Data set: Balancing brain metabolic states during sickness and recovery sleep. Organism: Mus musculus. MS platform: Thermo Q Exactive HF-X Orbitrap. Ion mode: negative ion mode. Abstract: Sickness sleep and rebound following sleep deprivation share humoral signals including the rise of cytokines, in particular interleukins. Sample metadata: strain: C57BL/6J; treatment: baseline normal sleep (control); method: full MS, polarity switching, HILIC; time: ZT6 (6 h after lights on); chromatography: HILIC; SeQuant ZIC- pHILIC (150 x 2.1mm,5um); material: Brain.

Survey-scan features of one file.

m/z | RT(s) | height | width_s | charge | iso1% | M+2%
105.0457 | 227 | 2.3e5 | 13 | - | - | -
138.0195 | 231 | 3.3e6 | 10 | - | - | -
143.1076 | 231 | 3.0e6 | 13 | - | - | -
76.9700 | 231 | 4.7e5 | 18 | - | - | -
129.0920 | 232 | 2.3e6 | 6 | - | - | -
239.0438 | 232 | 8.0e5 | 16 | 1 | 8 | -
121.0294 | 233 | 3.9e6 | 8 | - | - | -
283.2641 | 233 | 2.8e6 | 65 | - | - | -
115.0399 | 234 | 9.1e5 | 37 | - | - | -
255.2329 | 235 | 3.2e6 | 13 | - | - | -
417.1166 | 235 | 3.9e5 | 17 | 1 | 18 | -
85.0294 | 237 | 8.2e5 | 24 | - | - | -
93.0345 | 240 | 3.6e6 | 57 | - | - | -
87.0451 | 242 | 3.4e6 | 37 | - | - | -
143.1076 | 242 | 3.0e6 | 11 | - | - | -
151.0399 | 242 | 7.0e5 | 111 | - | - | -
276.9314 | 242 | 2.0e5 | 58 | - | - | -
336.8982 | 242 | 1.9e5 | 56 | 1 | 30 | -
172.9577 | 243 | 3.8e5 | 66 | - | - | -
258.9209 | 243 | 2.7e5 | 79 | - | - | -
94.9901 | 243 | 2.2e5 | 18 | - | - | -
195.9057 | 244 | 1.8e5 | 62 | - | - | -
138.0195 | 247 | 3.4e6 | 14 | - | - | -
134.0471 | 248 | 1.6e5 | 22 | - | - | -
121.0293 | 250 | 3.8e6 | 7 | - | - | -
129.0920 | 251 | 2.4e6 | 35 | - | - | -
75.0087 | 251 | 6.5e5 | 43 | - | - | -
95.9801 | 251 | 6.2e5 | 58 | - | - | -
255.2328 | 252 | 3.3e6 | 26 | - | - | -
73.0294 | 252 | 2.0e6 | 41 | - | - | -
194.9057 | 252 | 1.4e6 | 63 | - | - | -
135.9449 | 252 | 1.3e6 | 20 | - | - | -
76.9700 | 252 | 5.4e5 | 43 | - | - | -
198.9542 | 252 | 3.4e5 | 81 | - | - | -
94.9900 | 257 | 2.3e5 | 11 | - | - | -
105.0457 | 258 | 1.5e5 | 8 | - | - | -
106.0409 | 259 | 3.8e6 | 8 | - | - | -
315.0850 | 259 | 1.0e6 | 17 | 1 | 11 | -
110.0358 | 259 | 2.4e5 | 9 | - | - | -
123.0215 | 259 | 1.8e5 | 11 | - | - | -
285.0743 | 261 | 1.2e6 | 18 | 1 | 11 | -
107.0362 | 261 | 6.9e5 | 8 | - | - | -
163.0623 | 261 | 3.4e5 | 8 | - | - | -
121.0518 | 261 | 3.2e5 | 10 | - | - | -
145.0519 | 261 | 2.5e5 | 15 | - | - | -
87.0451 | 265 | 3.8e6 | 15 | - | - | -
82.0410 | 266 | 4.3e5 | 7 | - | - | -
122.0358 | 266 | 2.0e5 | 16 | - | - | -
83.0250 | 267 | 8.6e5 | 7 | - | - | -
147.0675 | 267 | 1.5e5 | 8 | - | - | -
338.9649 | 268 | 1.4e5 | 18 | - | - | -
255.2328 | 269 | 3.1e6 | 7 | - | - | -
91.0399 | 269 | 7.8e5 | 17 | - | - | -
135.0783 | 269 | 4.1e5 | 8 | - | - | -
135.0529 | 269 | 4.0e5 | 6 | - | - | -
171.0427 | 269 | 3.5e5 | 5 | - | - | -
94.9901 | 269 | 3.2e5 | 7 | - | - | -
138.0195 | 270 | 3.4e6 | 23 | - | - | -
151.0399 | 270 | 6.6e5 | 29 | - | - | -
93.0345 | 272 | 3.6e6 | 11 | - | - | -
106.0409 | 272 | 1.7e6 | 5 | - | - | -
103.0399 | 272 | 5.2e5 | 12 | - | - | -
116.9284 | 273 | 3.6e6 | 8 | - | - | -
239.0399 | 273 | 1.9e6 | 33 | 1 | 7 | 5
69.0345 | 273 | 1.2e6 | 7 | - | - | -
526.1622 | 273 | 1.4e5 | 17 | - | - | -
527.1583 | 273 | 1.4e5 | 18 | - | - | -
135.0633 | 274 | 1.2e6 | 11 | - | - | -
135.0787 | 274 | 1.0e6 | 11 | 1 | 6 | 15
135.0521 | 274 | 3.5e5 | 5 | - | - | -
94.9901 | 274 | 3.4e5 | 5 | - | - | -
382.1028 | 274 | 2.5e5 | 23 | - | - | -
135.0577 | 274 | 1.9e5 | 16 | - | - | -
292.0620 | 274 | 1.5e5 | 9 | - | - | -
379.0506 | 274 | 1.5e5 | 16 | - | - | -
301.1073 | 274 | 1.4e5 | 17 | - | - | -
128.0352 | 275 | 1.6e6 | 22 | - | - | -
177.0223 | 275 | 7.6e5 | 19 | - | - | -
354.1398 | 275 | 5.5e5 | 28 | - | - | -
383.0992 | 275 | 4.8e5 | 21 | - | - | -
260.9877 | 275 | 2.3e5 | 28 | - | - | -
166.0509 | 275 | 2.2e5 | 20 | - | - | -
195.0329 | 275 | 1.5e5 | 15 | - | - | -
134.6103 | 275 | 1.4e5 | 14 | - | - | -
278.1291 | 276 | 2.5e6 | 16 | 1 | 9 | 41
234.9914 | 276 | 2.1e6 | 21 | - | - | -
69.0345 | 276 | 1.7e6 | 9 | 1 | 5 | -
423.1849 | 276 | 9.4e5 | 14 | 1 | 17 | -
179.0559 | 276 | 8.4e5 | 16 | - | - | -
103.0399 | 276 | 6.5e5 | 20 | - | - | -
271.1397 | 276 | 5.1e5 | 14 | 1 | 13 | -
181.0716 | 276 | 4.0e5 | 16 | - | - | -
221.0292 | 276 | 2.1e5 | 28 | - | - | -
160.0661 | 276 | 2.1e5 | 23 | - | - | -
342.1210 | 276 | 1.9e5 | 24 | - | - | -
490.2133 | 276 | 1.6e5 | 16 | - | - | -
255.2328 | 277 | 3.2e6 | 23 | - | - | -
85.0294 | 277 | 2.1e6 | 16 | - | - | -
253.1291 | 277 | 7.6e5 | 18 | 1 | 14 | -
71.0138 | 277 | 5.6e5 | 20 | - | - | -
